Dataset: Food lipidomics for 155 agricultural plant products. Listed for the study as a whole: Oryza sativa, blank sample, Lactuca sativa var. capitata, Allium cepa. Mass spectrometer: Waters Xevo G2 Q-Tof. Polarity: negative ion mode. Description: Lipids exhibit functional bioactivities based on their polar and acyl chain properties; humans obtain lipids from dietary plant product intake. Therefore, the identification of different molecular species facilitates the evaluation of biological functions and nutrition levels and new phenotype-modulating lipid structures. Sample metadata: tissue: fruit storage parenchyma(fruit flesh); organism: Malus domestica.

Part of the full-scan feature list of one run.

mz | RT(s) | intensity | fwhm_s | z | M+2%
146.961 | 773 | 3.2e2 | 2 | - | -
162.841 | 773 | 1.8e2 | 2 | - | -
123.056 | 773 | 2.9e2 | 3 | - | -
693.447 | 774 | 1.5e2 | 2 | - | -
257.828 | 774 | 4.1e2 | 1 | - | -
1259.729 | 774 | 1.5e2 | 1 | - | -
691.439 | 774 | 3.4e2 | 7 | - | -
146.968 | 774 | 2.2e2 | 3 | - | -
142.883 | 774 | 1.9e2 | 4 | - | -
124.049 | 774 | 2.0e2 | 2 | - | -
146.970 | 775 | 4.4e2 | 2 | - | -
670.446 | 775 | 2.4e2 | 2 | - | -
109.045 | 775 | 2.2e2 | 2 | - | -
134.037 | 775 | 1.8e2 | 2 | - | -
144.880 | 775 | 2.2e2 | 2 | - | -
158.979 | 776 | 2.1e2 | 2 | - | -
115.005 | 776 | 2.1e2 | 2 | - | -
221.845 | 776 | 4.1e2 | 4 | - | -
693.453 | 776 | 2.1e2 | 1 | - | -
189.863 | 776 | 2.0e2 | 1 | - | -
182.839 | 776 | 2.7e2 | 2 | - | -
187.863 | 777 | 3.0e2 | 5 | - | -
671.445 | 777 | 2.9e2 | 3 | - | -
134.039 | 777 | 1.1e2 | 2 | - | -
695.467 | 777 | 3.1e2 | 2 | - | -
146.880 | 777 | 2.5e2 | 2 | - | -
318.718 | 777 | 2.4e2 | 2 | - | -
123.056 | 777 | 2.2e2 | 3 | - | -
216.968 | 778 | 1.2e2 | 2 | - | -
320.716 | 778 | 3.8e2 | 3 | - | -
189.857 | 778 | 2.0e2 | 2 | - | -
160.847 | 778 | 2.4e2 | 4 | - | -
121.042 | 778 | 2.1e2 | 2 | - | -
142.879 | 778 | 2.1e2 | 1 | - | -
221.838 | 778 | 3.1e2 | 4 | - | -
669.449 | 779 | 4.5e2 | 3 | - | -
136.053 | 779 | 2.0e2 | 2 | - | -
106.040 | 779 | 1.2e2 | 1 | - | -
324.716 | 780 | 2.8e2 | 2 | - | -
162.843 | 780 | 2.1e2 | 4 | - | -
158.976 | 780 | 1.5e2 | 3 | - | -
321.909 | 780 | 1.8e2 | 2 | - | -
162.838 | 781 | 3.0e2 | 3 | - | -
221.849 | 781 | 1.4e2 | 1 | - | -
130.969 | 781 | 2.6e2 | 2 | - | -
115.005 | 781 | 1.6e2 | 1 | - | -
144.882 | 781 | 2.3e2 | 3 | - | -
320.721 | 782 | 4.2e2 | 5 | - | -
133.018 | 783 | 3.5e2 | 1 | - | -
107.027 | 783 | 1.2e2 | 2 | - | -
221.841 | 783 | 4.3e2 | 2 | - | -
130.963 | 784 | 1.5e2 | 2 | - | -
219.847 | 784 | 4.6e2 | 2 | - | -
123.057 | 784 | 1.4e2 | 3 | - | -
143.866 | 785 | 2.2e2 | 1 | - | -
148.050 | 785 | 1.8e2 | 1 | - | -
142.885 | 785 | 1.3e2 | 5 | - | -
210.949 | 785 | 1.8e2 | 2 | - | -
255.820 | 785 | 1.2e2 | 3 | - | -
320.714 | 786 | 4.6e2 | 1 | - | -
122.036 | 786 | 1.2e2 | 4 | - | -
304.921 | 787 | 1.3e2 | 4 | - | -
146.879 | 787 | 1.3e2 | 2 | - | -
133.012 | 787 | 3.9e2 | 1 | - | -
182.920 | 787 | 1.4e2 | 3 | - | -
106.040 | 787 | 1.8e2 | 3 | - | -
100.933 | 787 | 1.2e2 | 5 | - | -
160.844 | 788 | 3.1e2 | 4 | - | -
146.968 | 788 | 4.0e2 | 3 | - | -
324.715 | 788 | 1.6e2 | 3 | - | -
137.013 | 788 | 1.6e2 | 3 | - | -
695.453 | 788 | 1.2e2 | 3 | - | -
144.881 | 788 | 2.9e2 | 2 | - | -
160.839 | 788 | 2.5e2 | 6 | - | -
123.060 | 788 | 2.3e2 | 2 | - | -
134.034 | 789 | 2.9e2 | 2 | - | -
132.869 | 789 | 2.3e2 | 4 | - | -
107.026 | 789 | 1.8e2 | 2 | - | -
141.869 | 789 | 4.0e2 | 2 | - | -
143.870 | 789 | 9.1e1 | 3 | - | -
162.841 | 790 | 2.4e2 | 2 | - | -
167.879 | 790 | 1.4e2 | 2 | - | -
304.917 | 790 | 1.3e2 | 2 | - | -
123.056 | 791 | 2.6e2 | 3 | - | -
113.000 | 791 | 9.5e1 | 2 | - | -
182.837 | 791 | 2.0e2 | 2 | - | -
142.883 | 791 | 1.7e2 | 2 | - | -
318.716 | 791 | 1.5e2 | 3 | - | -
148.052 | 791 | 1.4e2 | 2 | - | -
116.023 | 791 | 9.7e1 | 4 | - | -
121.042 | 791 | 3.7e2 | 2 | - | -
221.842 | 791 | 3.5e2 | 6 | - | -
141.867 | 791 | 2.2e2 | 2 | - | -
324.709 | 791 | 1.7e2 | 4 | - | -
132.864 | 792 | 2.0e2 | 3 | - | -
174.955 | 792 | 4.2e2 | 2 | - | -
133.011 | 792 | 4.6e2 | 2 | - | -
137.007 | 792 | 2.6e2 | 2 | - | -
187.865 | 793 | 2.8e2 | 3 | - | -
168.888 | 793 | 1.5e2 | 2 | - | -
132.868 | 793 | 2.1e2 | 3 | - | -
122.033 | 794 | 1.1e2 | 2 | - | -
160.841 | 794 | 3.0e2 | 2 | - | -
324.711 | 794 | 2.6e2 | 3 | - | -
210.947 | 795 | 3.0e2 | 1 | - | -
187.861 | 795 | 4.6e2 | 2 | - | -
180.924 | 795 | 1.6e2 | 1 | - | -
276.743 | 795 | 1.5e2 | 4 | - | -
178.977 | 795 | 2.0e2 | 2 | - | -
182.841 | 795 | 1.4e2 | 3 | - | -
174.957 | 796 | 2.8e2 | 2 | - | -
115.000 | 796 | 1.1e2 | 2 | - | -
255.827 | 796 | 1.7e2 | 5 | - | -
136.052 | 796 | 1.0e2 | 2 | - | -
197.809 | 796 | 2.3e2 | 4 | - | -
206.973 | 796 | 1.8e2 | 2 | - | -
134.868 | 796 | 4.0e2 | 3 | - | -
136.866 | 796 | 2.1e2 | 3 | - | -
107.024 | 796 | 1.7e2 | 4 | - | -
168.890 | 797 | 2.4e2 | 2 | - | -
143.866 | 797 | 2.3e2 | 2 | - | -
107.026 | 797 | 2.6e2 | 2 | - | -
210.953 | 798 | 3.7e2 | 2 | - | -
276.738 | 798 | 2.5e2 | 3 | - | -
318.720 | 798 | 1.2e2 | 3 | - | -
106.038 | 798 | 1.8e2 | 6 | - | -
134.037 | 798 | 1.8e2 | 6 | - | -
189.856 | 798 | 1.1e2 | 1 | - | -
145.928 | 798 | 1.1e2 | 2 | - | -
146.967 | 799 | 2.5e2 | 7 | - | -
180.919 | 799 | 2.6e2 | 2 | - | -
141.868 | 799 | 2.8e2 | 1 | - | -
142.883 | 799 | 2.3e2 | 4 | - | -
324.716 | 800 | 2.1e2 | 4 | - | -
144.882 | 800 | 2.0e2 | 6 | - | -
119.024 | 800 | 1.4e2 | 2 | - | -
168.885 | 800 | 1.6e2 | 2 | - | -
174.955 | 800 | 4.6e2 | 2 | - | -
160.846 | 800 | 1.7e2 | 2 | - | -
219.846 | 801 | 4.3e2 | 3 | - | -
134.866 | 801 | 2.9e2 | 2 | - | -
162.840 | 801 | 2.6e2 | 3 | - | -
107.025 | 801 | 1.7e2 | 5 | - | -
123.057 | 801 | 2.9e2 | 3 | - | -
143.863 | 801 | 9.4e1 | 5 | - | -
109.038 | 801 | 2.9e2 | 2 | - | -
132.867 | 801 | 4.5e2 | 5 | - | -
115.000 | 801 | 1.3e2 | 4 | - | -
197.808 | 802 | 1.8e2 | 2 | - | -
141.870 | 802 | 2.1e2 | 2 | - | -
134.862 | 802 | 4.7e2 | 3 | - | -
195.812 | 803 | 3.6e2 | 2 | - | -
160.843 | 803 | 2.9e2 | 1 | - | -
180.923 | 803 | 2.9e2 | 4 | - | -
276.742 | 803 | 2.8e2 | 3 | - | -
303.933 | 803 | 2.2e2 | 2 | - | -
182.921 | 803 | 1.9e2 | 2 | - | -
695.467 | 803 | 1.1e2 | 3 | - | -
214.882 | 804 | 1.4e2 | 3 | - | -
162.838 | 804 | 2.5e2 | 4 | - | -
133.017 | 804 | 3.1e2 | 2 | - | -
191.949 | 805 | 1.2e2 | 3 | - | -
187.859 | 805 | 4.1e2 | 3 | - | -
341.056 | 805 | 1.4e2 | 2 | - | -
160.837 | 806 | 2.8e2 | 3 | - | -
130.043 | 806 | 1.3e2 | 3 | - | -
134.036 | 806 | 1.4e2 | 4 | - | -
322.712 | 806 | 3.1e2 | 3 | - | -
252.999 | 806 | 1.6e2 | 2 | - | -
219.847 | 807 | 4.4e2 | 5 | - | -
133.013 | 807 | 2.9e2 | 3 | - | -
169.875 | 807 | 1.2e2 | 2 | - | -
278.744 | 807 | 2.8e2 | 2 | - | -
121.044 | 807 | 1.7e2 | 2 | - | -
115.008 | 807 | 3.5e2 | 2 | - | -
137.008 | 808 | 1.6e2 | 3 | - | -
133.010 | 808 | 3.2e2 | 2 | - | -
221.840 | 808 | 2.6e2 | 5 | - | -
210.950 | 808 | 2.4e2 | 2 | - | -
197.804 | 808 | 2.1e2 | 3 | - | -
144.879 | 809 | 4.2e2 | 2 | - | -
197.810 | 809 | 2.7e2 | 2 | - | -
136.863 | 809 | 3.3e2 | 1 | - | -
276.737 | 809 | 2.3e2 | 5 | - | -
261.887 | 809 | 2.0e2 | 3 | - | -
189.855 | 810 | 3.8e2 | 1 | - | -
121.043 | 810 | 1.4e2 | 2 | - | -
125.873 | 810 | 1.3e2 | 1 | - | -
143.866 | 811 | 1.1e2 | 3 | - | -
322.712 | 811 | 2.8e2 | 3 | - | -
122.036 | 811 | 1.8e2 | 2 | - | -
297.869 | 811 | 1.5e2 | 2 | - | -
168.885 | 811 | 1.4e2 | 2 | - | -
106.042 | 811 | 2.3e2 | 4 | - | -
162.835 | 811 | 1.7e2 | 2 | - | -
182.835 | 812 | 2.8e2 | 2 | - | -
278.736 | 812 | 2.6e2 | 2 | - | -
274.744 | 812 | 1.4e2 | 2 | - | -
197.806 | 813 | 3.0e2 | 2 | - | -
180.919 | 813 | 2.4e2 | 2 | - | -
